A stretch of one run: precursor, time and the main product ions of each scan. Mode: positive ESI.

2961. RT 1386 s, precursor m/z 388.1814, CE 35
(208.866,1000) (325.021,505)
(162.861,241) (144.949,121)
(126.975,24)

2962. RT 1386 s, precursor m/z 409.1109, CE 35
(390.892,1000) (247.007,820)
(291.217,657) (219.129,498)
(363.194,365) (345.198,320)
(287.196,269) (318.833,256)
(327.396,250) (153.052,242)
(309.099,188) (342.220,161)
(206.759,161) (311.191,147)
(370.324,133) (260.186,133)
(293.230,133) (305.373,133)
(276.932,120) (132.967,119)
(275.233,93)

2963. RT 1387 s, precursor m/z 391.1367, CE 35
(373.159,1000) (210.992,208)
(229.081,129) (193.084,55)
(329.182,45) (149.014,37)
(251.117,21)

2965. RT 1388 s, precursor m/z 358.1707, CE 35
(294.973,1000) (340.797,501)
(340.157,174) (258.980,171)
(208.811,92) (114.932,48)
(150.994,36) (178.876,29)
(312.245,24)

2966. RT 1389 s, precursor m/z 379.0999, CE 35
(247.148,1000) (361.194,361)
(137.159,290) (313.145,269)
(360.246,160) (216.129,160)
(263.319,146) (219.170,125)
(181.086,125) (307.134,125)
(342.041,109) (331.196,108)
(355.222,95) (304.996,93)
(230.975,78) (243.118,72)
(331.982,67) (303.010,62)
(315.147,62) (320.151,62)
(182.227,57)

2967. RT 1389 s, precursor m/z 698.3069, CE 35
(580.136,1000) (550.012,889)
(495.253,608)

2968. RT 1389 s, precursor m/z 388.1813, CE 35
(208.889,1000) (324.925,458)
(162.923,245) (370.429,214)
(371.067,118) (144.965,94)
(369.133,51) (126.976,25)

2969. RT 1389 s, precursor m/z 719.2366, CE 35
(548.384,1000) (599.097,839)
(379.323,313)

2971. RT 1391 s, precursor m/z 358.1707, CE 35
(294.991,1000) (340.800,751)
(294.332,194) (151.010,94)
(208.922,87) (339.881,76)
(114.978,52)

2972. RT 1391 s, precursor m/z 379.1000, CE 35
(361.015,1000) (342.890,439)
(263.044,348) (278.982,333)
(360.047,307) (312.030,291)
(260.973,290) (330.805,276)
(369.171,243) (277.127,241)
(246.945,240) (181.062,199)
(303.308,198) (333.091,192)
(370.248,176) (216.928,167)
(304.070,150) (301.167,150)
(221.073,125) (181.918,117)
(297.051,108) (306.173,91)
(149.017,91) (332.002,91)
(200.895,83) (272.301,82)

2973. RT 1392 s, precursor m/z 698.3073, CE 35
(556.566,1000) (688.369,740)
(390.455,366) (513.140,366)

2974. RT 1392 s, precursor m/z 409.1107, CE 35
(391.171,1000) (363.279,203)
(310.982,131) (163.029,102)
(261.188,95) (141.109,83)
(274.906,79) (361.138,71)
(246.996,65) (349.413,65)
(306.158,59) (251.102,53)

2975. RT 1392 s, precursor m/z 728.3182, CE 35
(596.461,1000) (464.584,900)
(429.357,799) (437.921,747)

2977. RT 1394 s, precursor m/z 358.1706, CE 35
(294.941,1000) (340.799,574)
(258.947,292) (340.196,195)
(208.957,110) (258.232,59)
(226.075,39) (114.987,38)
(178.864,34) (151.137,31)
(339.075,21)

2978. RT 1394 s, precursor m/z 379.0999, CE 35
(247.056,1000) (361.155,944)
(261.160,226) (278.840,188)
(319.205,125) (333.284,125)
(264.880,107) (181.065,102)
(335.979,96) (350.228,91)
(216.880,79) (288.168,73)
(332.126,73) (141.121,73)
(311.955,67) (298.348,56)
(362.987,56) (230.955,45)

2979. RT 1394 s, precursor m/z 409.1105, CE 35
(391.233,1000) (363.124,390)
(247.044,322) (291.013,151)
(304.223,98) (309.666,90)
(275.157,86) (349.161,81)
(286.232,81) (333.063,71)
(389.174,71) (381.431,61)
(281.150,57) (331.307,57)
(386.261,52) (365.102,42)
(305.129,42)

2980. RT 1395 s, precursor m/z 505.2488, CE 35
(212.690,1000) (144.725,796)

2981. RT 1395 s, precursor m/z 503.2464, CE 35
(398.737,1000) (485.514,699)
(373.284,485) (379.204,454)
(353.236,362) (484.871,362)
(467.066,306) (385.311,300)

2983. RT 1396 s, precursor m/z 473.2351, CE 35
(265.128,1000) (455.214,229)
(340.913,193) (133.060,174)
(221.028,156) (294.934,90)
(175.225,90) (429.412,87)
(259.161,83) (313.203,83)
(382.940,55) (177.135,55)
(272.951,47) (347.065,44)

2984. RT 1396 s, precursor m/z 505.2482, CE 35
(373.114,1000) (353.943,775)
(297.080,664) (391.477,619)
(343.237,606) (233.074,550)

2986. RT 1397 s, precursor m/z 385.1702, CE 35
(132.986,1000) (367.167,103)
(265.087,40) (223.083,37)
(253.029,25) (365.125,23)
(357.032,21)

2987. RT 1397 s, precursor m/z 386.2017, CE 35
(133.010,1000) (133.896,244)
(377.326,126) (367.659,122)
(340.288,90) (266.025,72)
(290.895,54) (366.346,43)
(295.073,43) (334.342,39)
(256.187,36) (324.307,33)

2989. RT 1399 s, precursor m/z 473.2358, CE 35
(265.092,1000) (455.432,506)
(294.781,278) (221.090,234)
(258.955,214) (225.869,118)
(313.130,112) (420.785,96)
(383.082,88) (179.154,80)
(339.105,80) (392.284,64)
(224.841,58) (197.187,58)
(357.127,47)

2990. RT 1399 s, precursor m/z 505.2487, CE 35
(252.816,1000) (465.144,612)
(461.382,569) (425.424,547)
(310.862,381) (374.982,357)
(486.566,325) (459.964,271)
(487.470,269) (392.780,214)

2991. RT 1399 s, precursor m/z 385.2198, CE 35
(133.002,1000) (367.199,86)
(365.170,38)

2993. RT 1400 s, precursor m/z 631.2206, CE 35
(608.431,1000) (423.228,938)

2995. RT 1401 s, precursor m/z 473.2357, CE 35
(265.140,1000) (455.448,379)
(294.973,324) (132.981,148)
(175.050,107) (237.132,56)
(208.794,38) (225.132,32)

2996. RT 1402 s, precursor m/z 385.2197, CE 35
(132.935,1000) (367.116,69)

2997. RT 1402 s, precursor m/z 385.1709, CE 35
(133.020,1000) (132.169,91)
(367.225,30) (265.059,22)

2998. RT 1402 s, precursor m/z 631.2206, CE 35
(469.038,1000) (461.304,1000)
(467.408,883) (395.169,704)
(586.080,704) (423.236,644)
(433.189,465)

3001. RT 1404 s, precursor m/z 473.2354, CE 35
(265.200,1000) (294.785,584)
(369.353,443) (455.167,422)
(134.094,380) (266.227,319)
(361.180,229) (341.922,216)
(313.263,204) (343.362,203)
(215.110,178) (341.144,178)
(414.198,165) (133.049,152)
(306.278,152) (209.060,143)
(456.534,139) (176.047,126)
(364.086,113)

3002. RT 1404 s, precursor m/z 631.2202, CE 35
(571.187,1000) (497.246,775)
(378.977,590) (595.180,498)
(408.667,364) (469.145,339)
(515.082,329) (613.635,262)

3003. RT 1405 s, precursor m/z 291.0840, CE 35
(273.125,1000) (245.155,831)
(255.173,333) (200.958,324)
(271.937,216) (229.155,216)
(268.212,160) (284.955,152)
(156.976,142) (189.047,86)
(175.176,83) (169.014,69)
(157.973,65) (211.136,64)
(281.298,60) (227.190,56)
(203.223,56) (129.148,52)
(262.207,52) (249.916,47)
(116.939,47) (146.995,44)
(276.236,43)

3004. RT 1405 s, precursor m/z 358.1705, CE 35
(296.071,1000) (295.123,568)
(197.163,342) (151.059,312)
(258.979,285) (259.821,243)
(330.669,93) (338.993,81)
(345.382,81) (235.154,75)
(111.145,69) (179.939,63)
(328.030,63)

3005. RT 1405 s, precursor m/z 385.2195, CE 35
(132.996,1000) (134.008,495)
(376.991,120) (340.274,110)
(368.317,108) (258.744,56)
(324.318,40) (314.762,38)
(266.279,30) (189.061,28)
(276.984,24) (281.778,23)

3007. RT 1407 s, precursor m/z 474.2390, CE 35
(455.190,1000) (264.967,842)
(456.331,499) (294.883,297)
(259.238,226) (134.027,211)
(313.328,173) (266.283,148)
(249.077,133) (383.942,125)
(253.114,125) (341.950,109)
(258.288,109) (370.130,109)
(133.036,101) (283.208,101)
(241.048,85) (375.452,78)
(324.377,77) (397.362,70)

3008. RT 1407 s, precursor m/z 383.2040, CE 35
(133.040,1000) (365.058,114)
(235.057,50) (250.916,40)
(347.280,40) (221.040,30)
(301.858,26) (319.310,23)
(366.172,20)

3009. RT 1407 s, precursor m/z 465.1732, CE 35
(333.200,1000) (447.169,106)
(315.248,100) (171.055,73)
(153.000,30)

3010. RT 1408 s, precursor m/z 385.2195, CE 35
(132.978,1000) (134.007,548)
(367.887,80) (295.837,77)
(377.306,64) (369.390,64)
(266.059,61) (295.074,45)
(130.967,43) (312.752,37)
(282.884,35) (328.678,32)
(286.832,32) (206.815,32)
(259.278,29) (253.129,25)
(277.030,24) (224.136,24)
(119.042,24)

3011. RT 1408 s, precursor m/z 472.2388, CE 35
(426.861,1000) (383.458,252)

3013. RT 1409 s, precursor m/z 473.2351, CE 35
(455.295,1000) (266.160,797)
(265.241,792) (134.074,463)
(258.751,417) (339.371,352)
(313.084,274) (455.961,169)
(437.460,159) (174.937,131)
(343.276,130) (311.175,123)
(375.460,93) (370.133,93)
(178.837,87) (146.022,79)
(277.097,64) (144.856,57)
(445.937,57)

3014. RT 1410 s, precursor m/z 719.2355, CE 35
(645.678,1000) (585.237,755)
(346.974,747) (474.635,693)

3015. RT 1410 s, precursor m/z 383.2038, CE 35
(133.035,1000) (365.142,86)

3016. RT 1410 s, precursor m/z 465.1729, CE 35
(333.273,1000) (315.191,71)
(447.319,70) (171.033,46)

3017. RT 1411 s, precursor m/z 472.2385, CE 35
(153.127,1000) (437.618,846)
(455.232,689)

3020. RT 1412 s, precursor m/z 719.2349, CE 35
(427.405,1000) (621.062,928)
(405.337,853) (660.119,783)
(634.644,782)

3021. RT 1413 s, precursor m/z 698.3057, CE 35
(528.291,1000) (565.089,468)
(233.233,409) (269.223,349)
(519.796,290) (563.879,290)

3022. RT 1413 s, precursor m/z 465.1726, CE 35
(333.163,1000) (315.243,92)
(447.297,87) (171.099,64)

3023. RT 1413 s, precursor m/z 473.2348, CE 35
(457.273,1000) (349.409,888)
(295.225,738) (404.905,676)
(313.066,569) (373.270,550)
(325.394,526) (135.135,501)
(456.163,334) (229.210,333)
(454.535,332) (145.112,310)
(284.949,309) (266.043,262)
(387.375,261) (306.196,189)

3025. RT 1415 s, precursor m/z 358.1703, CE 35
(294.926,1000) (340.698,764)
(258.783,305) (151.085,216)
(208.998,112) (114.982,62)
(226.169,34) (339.359,30)
(195.034,29) (178.911,28)
(241.032,23)

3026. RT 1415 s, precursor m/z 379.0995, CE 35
(361.224,1000) (217.124,796)
(333.152,355) (247.044,196)
(323.086,116) (284.165,98)
(369.251,94) (200.175,80)
(362.388,70) (311.350,70)
(343.233,65) (257.133,60)
(239.144,56) (275.916,51)
(278.344,51) (294.065,51)

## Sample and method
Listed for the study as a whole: Petroselinum crispum, blank sample
Mass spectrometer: LTQ-FT (Thermo Fisher Scientific)
Run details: cultivar: Paramount; tissue: shoot; treatment: cultivation shelf grown, 15N labeled; organism: Petroselinum crispum
Project: LC-MS analysis of parsley
Repository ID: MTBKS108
